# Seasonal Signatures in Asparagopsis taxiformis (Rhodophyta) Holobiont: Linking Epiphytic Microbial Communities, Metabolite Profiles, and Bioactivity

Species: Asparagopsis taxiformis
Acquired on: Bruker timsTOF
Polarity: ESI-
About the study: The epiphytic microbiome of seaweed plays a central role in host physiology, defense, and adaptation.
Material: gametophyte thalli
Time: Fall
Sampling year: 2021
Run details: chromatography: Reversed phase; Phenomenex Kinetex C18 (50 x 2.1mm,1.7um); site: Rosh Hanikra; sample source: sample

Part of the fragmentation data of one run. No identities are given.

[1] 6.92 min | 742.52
126.91/1000;160.84/766;172.84/854;214.84/778;216.83/854;218.83/690;362.83/696;456.77/734;458.77/981;502.76/588

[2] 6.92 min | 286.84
225.19/404;258.84/1000

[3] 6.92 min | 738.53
126.91/842;214.84/631;216.83/763;280.91/500;311.17/1000;362.83/869;374.85/772;544.66/491;736.63/553;738.53/526

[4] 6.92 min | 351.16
311.17/1000;351.22/750

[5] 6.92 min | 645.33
114.98/74;116.93/150;126.91/317;193.05/78;263.90/116;264.90/83;311.17/1000;312.17/70;394.74/74;645.33/209

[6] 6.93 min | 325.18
183.01/131;325.18/1000

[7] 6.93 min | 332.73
126.91/1000

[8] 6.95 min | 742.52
126.91/1000;160.84/429;214.83/767;216.83/902;218.83/472;311.17/797;364.84/466;374.85/626;376.85/442;456.78/564

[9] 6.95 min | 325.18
183.01/85;325.18/1000

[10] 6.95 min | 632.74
113.99/338;114.98/622;126.90/800;312.82/364;313.82/313;314.82/1000;315.82/284;316.81/502;394.74/782;396.74/600

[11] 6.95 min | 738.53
126.90/1000;214.83/528;218.83/250;404.83/228;426.73/239;454.76/256;456.77/244;500.76/211;736.63/344;738.63/567

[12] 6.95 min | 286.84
120.91/672;258.84/655;258.85/1000

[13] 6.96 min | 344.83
126.91/921;344.83/1000

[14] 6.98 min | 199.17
181.16/42;199.17/1000

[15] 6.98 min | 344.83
126.90/1000;344.83/626

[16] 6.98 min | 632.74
114.98/634;126.90/1000;236.90/297;270.83/406;313.82/297;314.81/543;316.81/743;394.73/394;395.74/337;396.74/817

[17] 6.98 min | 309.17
170.01/208;183.01/472;184.02/375;249.15/171;309.15/208;309.18/1000

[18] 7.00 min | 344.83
126.90/1000;195.14/51;297.24/51;343.29/50;344.83/314

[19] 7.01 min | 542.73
126.91/1000

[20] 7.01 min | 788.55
126.90/388;310.84/358;311.84/323;312.84/938;314.83/382;510.67/242;512.67/645;592.59/501;594.59/1000;786.54/248

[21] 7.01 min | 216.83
172.84/1000

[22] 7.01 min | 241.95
126.90/1000;241.95/271

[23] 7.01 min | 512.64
126.90/1000;332.73/61;380.71/33

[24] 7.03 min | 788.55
126.90/570;310.84/475;312.84/1000;314.83/604;510.67/498;512.66/475;592.59/958;594.59/696;596.59/357;788.55/536

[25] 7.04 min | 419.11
126.91/1000

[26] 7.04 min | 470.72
126.91/779;470.73/1000

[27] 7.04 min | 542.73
126.91/1000;325.18/244

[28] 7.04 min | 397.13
126.90/924;199.17/765;311.17/832;312.17/1000

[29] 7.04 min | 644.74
114.98/492;116.93/198;126.90/1000;264.90/244;312.82/388;314.81/661;316.82/211;394.74/269;396.74/244;642.73/248

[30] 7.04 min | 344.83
126.91/1000;344.83/542
